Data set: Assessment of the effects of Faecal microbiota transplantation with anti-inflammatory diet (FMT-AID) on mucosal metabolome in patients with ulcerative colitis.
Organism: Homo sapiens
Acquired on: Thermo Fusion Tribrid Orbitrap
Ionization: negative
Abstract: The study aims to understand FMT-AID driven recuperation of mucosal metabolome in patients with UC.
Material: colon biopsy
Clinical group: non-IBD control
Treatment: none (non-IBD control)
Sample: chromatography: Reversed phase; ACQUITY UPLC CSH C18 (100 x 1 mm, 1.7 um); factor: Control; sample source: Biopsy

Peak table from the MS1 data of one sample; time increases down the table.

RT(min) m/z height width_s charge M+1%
6.76 234.0411 1.4e4 28 - -
6.79 101.9412 6.0e4 113 - -
6.79 174.9262 2.5e4 182 - -
6.79 289.8857 2.0e4 180 - -
6.79 317.8306 1.7e4 187 - -
6.79 327.8594 1.4e4 173 - -
6.82 389.0417 9.4e4 7 - -
6.82 339.1667 6.3e4 7 - -
6.82 280.0831 2.5e4 24 - -
6.82 161.9356 1.8e4 43 - -
6.82 100.9260 1.7e4 35 - -
6.82 668.0969 1.6e4 125 - -
6.82 209.9190 1.4e4 81 - -
6.85 131.0713 1.6e5 9 - -
6.85 199.0589 4.5e4 7 - -
6.85 194.9059 4.5e4 96 - -
6.85 312.1571 1.6e4 9 - -
6.88 99.9257 1.5e5 196 - -
6.88 195.0360 4.2e4 5 - -
6.91 159.0663 2.7e5 9 - -
6.91 191.9461 5.8e4 186 - -
6.91 118.9326 2.7e4 81 - -
6.91 326.2092 2.0e4 12 - -
6.91 450.0811 1.7e4 55 - -
6.91 452.9236 1.7e4 121 - -
6.94 149.0244 7.7e4 9 - -
6.94 171.9470 6.4e4 78 - -
6.94 743.4082 3.8e4 9 - -
6.94 233.1033 3.6e4 7 - -
6.94 178.9489 2.0e4 219 - -
6.94 424.1169 1.4e4 10 - -
6.94 458.0785 1.4e4 62 - -
6.96 188.0929 1.5e5 12 1 9
6.96 243.1718 2.3e4 10 - -
6.99 402.1349 1.3e5 14 1 17
6.99 213.0770 2.0e4 9 - -
6.99 593.1626 1.4e4 80 - -
7.02 375.1305 4.9e4 24 - -
7.02 187.9419 3.1e4 309 - -
7.02 327.1156 2.9e4 5 - -
